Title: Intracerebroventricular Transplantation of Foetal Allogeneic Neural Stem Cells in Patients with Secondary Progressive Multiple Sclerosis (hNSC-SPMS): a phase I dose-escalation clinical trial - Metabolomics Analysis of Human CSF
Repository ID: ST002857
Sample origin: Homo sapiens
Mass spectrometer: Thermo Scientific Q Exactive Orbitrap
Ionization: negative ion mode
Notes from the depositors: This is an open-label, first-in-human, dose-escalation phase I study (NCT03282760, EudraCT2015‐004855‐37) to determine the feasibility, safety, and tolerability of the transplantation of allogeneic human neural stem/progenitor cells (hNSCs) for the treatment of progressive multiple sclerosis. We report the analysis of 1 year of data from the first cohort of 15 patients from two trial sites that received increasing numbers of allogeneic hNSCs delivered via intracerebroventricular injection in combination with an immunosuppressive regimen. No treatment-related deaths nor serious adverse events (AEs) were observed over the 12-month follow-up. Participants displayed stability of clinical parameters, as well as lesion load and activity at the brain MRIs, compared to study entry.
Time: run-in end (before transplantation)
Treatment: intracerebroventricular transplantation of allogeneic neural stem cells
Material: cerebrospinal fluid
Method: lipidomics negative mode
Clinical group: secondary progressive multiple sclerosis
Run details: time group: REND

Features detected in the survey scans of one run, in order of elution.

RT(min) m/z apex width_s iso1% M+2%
3.15 915.6005 4.1e4 3 66 -
3.15 835.1902 1.8e4 3 - -
3.16 211.1449 2.5e4 51 - -
3.16 224.1288 1.9e4 44 - -
3.16 167.0898 1.6e4 37 - -
3.16 337.3116 8.2e4 5 24 -
3.16 581.0692 3.9e4 6 - -
3.16 161.0711 1.3e4 6 - -
3.17 761.1501 5.2e4 3 58 53
3.17 922.1332 2.5e4 5 92 -
3.17 657.1586 1.9e4 6 - -
3.17 210.1245 1.8e4 27 - -
3.17 297.1532 1.4e4 3 - -
3.17 566.0172 1.2e4 2 - -
3.18 921.1334 2.4e4 7 - -
3.19 425.3638 4.6e4 10 31 -
3.19 209.0928 1.3e4 2 - -
3.19 166.0977 1.3e4 2 - -
3.20 639.1283 2.4e4 4 61 -
3.20 647.1307 1.5e4 4 - -
3.20 728.1097 1.3e4 7 - -
3.21 224.0324 6.4e4 10 - -
3.21 609.1182 1.7e4 3 - -
3.21 262.1562 1.5e4 30 - -
3.21 200.1732 1.2e4 5 - -
3.21 501.0877 1.1e4 2 - -
3.21 669.1418 2.5e4 4 - -
3.21 654.1451 1.4e4 3 - -
3.21 522.1027 1.4e4 4 - -
3.22 654.0879 9.3e4 10 61 26
3.22 325.3113 3.2e4 7 - -
3.22 886.1124 3.1e4 12 50 -
3.22 875.1457 2.1e4 13 85 -
3.22 572.1123 1.4e4 8 - -
3.23 780.1174 1.1e5 8 - -
3.23 894.2061 4.2e4 4 87 62
3.23 179.0558 4.1e4 19 - -
3.23 885.1142 3.2e4 10 - -
3.23 825.1128 1.6e4 2 - -
3.23 165.1024 1.6e4 46 - -
3.23 836.1332 1.5e4 3 - -
3.23 838.1631 1.5e4 3 - -
3.23 253.1559 1.2e4 26 - -
3.24 783.1135 4.5e4 7 - -
3.24 877.2161 3.4e4 3 - -
3.24 878.2162 3.4e4 3 87 -
3.24 867.1871 3.4e4 3 66 103
3.24 177.1026 1.4e4 40 - -
3.24 365.0320 1.1e4 20 - -
3.24 830.1713 1.1e4 3 - -
3.24 929.1335 3.8e4 7 71 90
3.24 827.1740 3.5e4 8 84 -
3.24 439.3793 3.1e4 7 - -
3.24 715.0528 1.6e4 6 - -
3.24 977.1906 1.3e4 3 - -
3.25 956.1547 6.7e4 6 86 69
3.25 179.0819 2.1e4 43 - -
3.25 835.1334 1.7e4 2 - -
3.25 223.1085 1.4e4 5 - -
3.25 227.1399 1.3e4 8 - -
3.26 960.1503 1.8e4 6 - -
3.26 250.1562 1.6e4 40 - -
3.26 202.0981 1.3e4 14 - -
3.26 317.0723 1.1e4 3 - -
3.26 345.0344 2.6e4 31 - -
3.26 932.1329 2.5e4 5 49 -
3.26 164.0708 1.6e4 43 - -
3.26 877.1444 1.6e4 6 - -
3.26 259.1218 1.1e4 3 - -
3.27 222.6781 1.9e4 5 - -
3.27 191.0820 1.6e4 29 - -
3.27 219.1136 1.4e4 27 - -
3.27 196.0974 1.3e4 68 - -
3.27 200.1287 1.2e4 62 - -
3.27 229.1443 1.1e4 4 - -
3.27 183.1020 9.9e3 2 - -
3.28 784.1122 1.8e4 6 - -
3.28 223.1200 1.5e4 4 - -
3.28 196.1086 9.4e3 4 - -
3.28 782.1153 7.5e4 7 - -
3.28 829.1733 2.3e4 6 - -
3.28 254.9976 1.8e4 20 - -
3.29 199.1084 1.3e4 3 - -
3.29 473.2186 1.1e4 21 - -
3.30 269.0133 3.8e4 26 - -
3.30 453.3952 1.9e4 10 - -
3.30 237.1244 1.4e4 59 - -
3.30 242.1398 1.3e4 34 - -
3.30 284.0308 1.2e4 17 - -
3.30 417.3227 1.0e4 2 - -
3.31 339.3270 7.9e4 5 26 -
3.31 194.9812 2.8e4 28 - -
3.31 767.2062 2.2e4 7 72 50
3.31 379.0041 1.6e4 25 - -
3.31 285.2711 1.2e4 10 - -
3.31 175.0869 1.1e4 9 - -
3.31 330.0234 1.6e4 22 - -
3.31 318.9944 1.5e4 27 - -
3.31 477.2134 1.5e4 3 - -
3.31 231.1432 1.0e4 13 - -
3.31 162.0664 8.7e3 4 - -
3.32 359.0152 8.2e4 32 - -
3.32 283.0289 6.7e4 26 - -
3.32 344.9993 6.0e4 27 - -
3.32 563.1302 2.0e4 7 - -
3.32 615.1614 1.7e4 4 - -
3.32 156.9801 1.5e4 36 - -
3.32 304.9791 1.4e4 22 - -
3.32 194.0930 1.4e4 28 - -
3.32 224.9739 1.3e4 21 - -
3.32 285.0267 1.1e4 18 - -
3.32 214.1891 1.0e4 11 - -
3.32 177.0662 9.6e3 4 - -
3.33 237.0288 2.3e4 28 - -
3.33 654.1450 1.4e4 4 - -
3.33 166.0977 1.4e4 30 - -
3.33 198.0767 1.4e4 45 - -
3.33 161.0711 1.3e4 22 - -
3.33 220.1091 1.2e4 32 - -
3.33 200.1733 1.1e4 10 - -
3.33 676.1273 1.1e4 4 - -
3.33 330.9838 2.7e4 22 - -
3.33 284.9907 2.2e4 23 - -
3.33 270.9751 1.1e4 3 - -
3.33 162.0188 8.1e3 7 - -
3.34 343.0375 8.3e4 29 30 -
3.34 898.1866 2.3e4 5 46 -
3.34 234.1248 1.7e4 23 - -
3.34 279.1718 1.3e4 15 - -
3.34 467.4109 1.1e4 4 - -
3.34 312.1725 9.3e3 3 - -
3.35 533.3525 4.3e4 22 42 -
3.35 353.3429 4.1e4 6 - -
3.35 188.0098 3.3e4 29 - -
3.35 299.0065 3.3e4 26 - -
3.35 360.0173 1.8e4 28 - -
3.35 331.0195 1.6e4 17 - -
3.35 284.1702 1.3e4 3 - -
3.35 189.1027 1.1e4 5 - -
3.35 152.0819 1.0e4 17 - -
3.35 321.0505 8.9e3 4 - -
3.36 272.1508 1.1e4 12 - -
3.36 187.1082 1.0e4 7 - -
3.37 833.1910 4.2e4 5 80 60
3.37 896.1908 3.5e4 4 86 -
3.37 869.1667 3.5e4 5 76 98
3.37 815.1802 2.0e4 7 75 -
3.37 364.9886 1.5e4 20 - -
3.37 239.2016 8.2e3 4 - -
3.37 329.0219 4.7e4 25 - -
3.37 187.0456 1.5e4 22 - -
3.37 143.0815 1.2e4 11 - -
3.37 218.9989 1.1e4 21 - -
3.38 159.0141 3.4e4 30 - -
3.38 649.5535 1.7e4 4 - -
3.39 189.0068 4.2e4 30 - -
3.39 184.0095 9.2e3 8 - -
3.39 127.0001 8.7e3 5 - -
3.40 244.1555 1.4e4 41 - -
3.40 199.1084 1.1e4 58 - -
3.40 265.1560 9.3e3 6 - -
3.40 251.1403 9.2e3 3 - -
3.41 596.1010 1.4e4 19 - -
3.41 212.9476 1.2e4 24 - -
3.41 173.0813 1.1e4 9 - -
3.41 510.1185 1.0e4 4 - -
3.41 367.3585 7.1e4 5 30 -
3.41 163.8395 1.1e4 12 - -
3.41 195.0771 1.1e4 37 - -
3.41 481.4268 9.9e3 3 - -
3.41 243.0536 8.9e3 4 - -
3.42 172.9934 4.9e4 24 - -
3.42 189.9838 2.4e4 28 - -
3.42 203.9904 1.7e4 33 - -
3.42 270.9751 1.1e4 4 - -
3.42 347.9741 1.1e4 13 - -
3.42 441.0180 9.0e3 8 - -
3.42 233.1546 8.6e3 5 - -
3.43 524.1122 1.9e4 26 - -
3.43 663.5690 1.6e4 3 - -
3.43 204.1139 1.5e4 31 - -
3.43 203.0592 1.2e4 23 - -
3.43 227.1400 1.2e4 41 - -
3.43 386.9833 1.2e4 8 - -
3.43 142.0863 1.1e4 5 - -
3.43 255.1719 9.9e3 4 - -
3.43 208.9607 9.8e3 5 - -
3.43 196.1086 9.2e3 15 - -
3.43 240.1608 8.5e3 5 - -
3.43 238.9898 3.3e4 32 - -
3.43 818.5933 2.7e4 3 50 -
3.43 254.9486 1.5e4 22 - -
3.43 346.0015 1.1e4 13 - -
3.43 183.1021 1.1e4 10 - -
3.43 536.3809 1.0e4 5 - -
3.43 288.9959 7.9e3 3 - -
3.44 222.9768 5.7e4 27 - -
3.44 315.0063 2.2e4 21 - -
3.44 361.9899 1.1e4 17 - -
3.44 316.9674 1.0e4 8 - -
